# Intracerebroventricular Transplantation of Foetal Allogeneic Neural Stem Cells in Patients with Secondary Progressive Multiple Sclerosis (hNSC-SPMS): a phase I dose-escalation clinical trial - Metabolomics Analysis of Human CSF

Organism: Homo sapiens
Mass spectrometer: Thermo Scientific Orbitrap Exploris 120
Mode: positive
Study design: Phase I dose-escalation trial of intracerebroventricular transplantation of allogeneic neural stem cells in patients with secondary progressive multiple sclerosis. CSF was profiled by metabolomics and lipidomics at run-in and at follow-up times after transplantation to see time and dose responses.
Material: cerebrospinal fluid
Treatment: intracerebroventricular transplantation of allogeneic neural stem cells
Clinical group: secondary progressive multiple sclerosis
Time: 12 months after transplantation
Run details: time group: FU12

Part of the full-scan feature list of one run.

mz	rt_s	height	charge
84.034	36	1.9e5	-
263.003	36	1.9e5	-
284.080	36	1.9e5	-
142.052	36	1.8e5	-
281.062	36	1.8e5	-
78.037	36	1.7e5	-
109.561	36	1.7e5	-
227.944	36	1.6e5	-
86.993	36	1.4e5	-
76.039	36	1.4e5	-
129.018	36	1.3e5	-
130.522	36	1.2e5	-
161.030	36	1.2e5	-
311.972	36	1.1e5	-
280.993	36	1.1e5	-
188.128	36	8.3e4	-
158.096	36	8.0e4	-
310.975	36	7.9e4	-
136.008	36	7.6e4	-
122.537	36	7.3e4	-
276.948	36	6.9e4	-
508.188	36	6.4e4	-
402.937	36	6.3e4	-
218.984	36	8.5e5	1
170.041	36	8.0e5	-
186.956	36	7.7e5	-
103.053	36	6.6e5	-
168.051	36	6.3e5	1
103.055	36	4.6e5	-
280.063	36	4.2e5	-
218.157	36	3.7e5	2
103.543	36	3.7e5	-
147.025	36	3.2e5	-
243.054	36	3.0e5	-
93.039	36	2.9e5	-
242.623	36	2.7e5	-
156.014	36	2.6e5	-
317.072	36	2.4e5	-
92.541	36	2.0e5	-
107.040	36	1.9e5	-
108.073	36	1.9e5	-
182.962	36	1.8e5	-
119.014	36	1.8e5	-
165.051	36	1.7e5	-
134.045	36	1.7e5	-
129.015	36	1.6e5	-
164.067	36	1.6e5	-
140.526	36	1.5e5	-
87.534	36	1.4e5	-
260.010	36	1.3e5	-
270.031	36	1.3e5	-
172.039	36	1.3e5	-
104.053	36	1.2e5	-
286.019	36	1.2e5	-
143.048	36	1.2e5	-
242.995	36	1.1e5	-
206.649	36	9.9e4	-
174.025	36	9.6e4	-
111.558	36	9.1e4	-
232.173	36	8.7e4	-
426.954	36	8.4e4	-
221.931	36	8.1e4	-
303.027	36	7.5e4	-
299.964	36	7.2e4	-
368.156	36	6.9e4	-
270.946	36	6.2e4	-
103.552	36	7.1e5	-
244.947	36	6.4e5	-
71.531	36	5.5e5	-
284.022	36	4.5e5	-
82.039	36	3.6e5	-
97.053	36	3.3e5	-
95.546	36	3.2e5	-
80.034	36	2.3e5	-
80.532	36	1.9e5	-
245.995	36	1.7e5	-
103.561	36	1.4e5	-
231.035	36	1.3e5	-
318.071	36	1.2e5	-
103.051	36	9.9e4	-
90.047	36	9.5e4	-
399.259	36	8.6e4	-
90.055	36	6.6e4	-
206.044	36	5.8e4	-
92.540	37	2.9e5	-
325.089	37	1.9e5	-
142.035	37	1.8e5	-
103.039	37	1.7e5	-
101.096	37	1.4e5	-
425.952	37	1.3e5	-
112.555	37	1.3e5	-
239.017	37	1.2e5	-
340.917	37	1.1e5	-
202.971	37	8.6e4	-
184.961	37	8.3e4	-
216.000	37	7.8e4	-
130.086	37	2.8e5	-
286.959	37	2.6e5	-
309.975	37	2.4e5	-
87.081	37	2.3e5	-
140.028	37	1.6e5	-
133.097	37	1.3e5	-
170.046	37	1.3e5	-
424.956	37	1.3e5	-
130.024	37	1.2e5	-
382.929	37	8.4e4	-
401.940	37	8.2e4	-
234.961	37	8.1e4	-
105.003	37	7.3e4	-
287.959	37	1.4e5	-
291.976	37	5.0e5	1
250.950	37	4.8e5	-
404.923	37	4.3e5	-
727.864	37	2.5e5	-
658.875	38	6.9e5	1
590.888	38	6.6e5	1
140.068	38	6.5e5	-
177.996	38	2.6e5	-
402.903	38	2.5e5	-
426.917	38	2.1e5	-
863.839	38	1.9e5	-
334.915	38	1.8e5	-
494.905	38	1.6e5	-
358.930	38	1.6e5	-
796.848	38	1.5e5	-
806.348	38	1.5e5	-
562.893	38	1.2e5	-
541.121	38	1.0e5	-
782.851	38	4.9e5	2
714.863	38	4.8e5	2
850.838	38	4.4e5	2
152.947	38	2.6e5	-
885.333	38	1.8e5	-
606.865	38	1.7e5	-
538.877	38	1.6e5	-
674.851	38	1.5e5	-
470.890	38	1.5e5	-
874.336	38	1.4e5	2
291.193	38	1.3e5	-
953.321	38	1.3e5	-
704.367	38	1.3e5	-
742.839	38	1.1e5	-
220.935	38	7.3e5	-
760.355	38	6.9e5	2
356.910	38	5.4e5	-
161.128	38	4.8e5	-
634.151	38	4.3e5	-
918.825	38	3.1e5	1
858.825	38	2.6e5	-
817.345	38	2.5e5	-
321.240	38	2.4e5	-
749.358	38	2.3e5	-
681.371	38	2.2e5	-
646.876	38	1.9e5	2
722.851	38	1.8e5	-
298.187	38	1.8e5	-
531.014	38	1.6e5	-
756.844	38	1.5e5	-
156.042	38	1.5e5	-
892.820	38	1.4e5	-
440.870	38	9.5e4	-
174.029	38	6.6e4	-
623.879	39	8.5e5	2
929.823	39	8.2e5	1
726.362	39	7.8e5	2
963.816	39	7.7e5	1
952.819	39	7.4e5	1
692.368	39	7.2e5	2
828.343	39	6.5e5	2
424.897	39	5.9e5	-
835.829	39	5.7e5	1
794.349	39	5.7e5	2
492.884	39	5.0e5	-
801.836	39	4.8e5	-
658.374	39	4.7e5	-
185.042	39	3.8e5	-
930.324	39	3.8e5	2
365.194	39	3.8e5	-
631.868	39	2.8e5	-
964.317	39	2.8e5	2
589.885	39	2.4e5	-
802.337	39	2.3e5	-
169.095	39	2.3e5	-
768.343	39	2.1e5	2
790.838	39	2.1e5	-
259.064	39	1.7e5	-
395.039	39	1.7e5	-
840.342	39	1.5e5	-
406.953	39	1.5e5	-
599.002	39	1.2e5	-
304.895	39	1.2e5	-
193.131	39	9.1e4	-
877.810	39	8.4e4	-
650.850	39	8.7e5	-
778.838	39	8.6e5	-
582.863	39	8.6e5	-
635.378	39	8.5e5	-
812.832	39	8.4e5	1
642.863	39	7.4e5	-
907.328	39	7.4e5	2
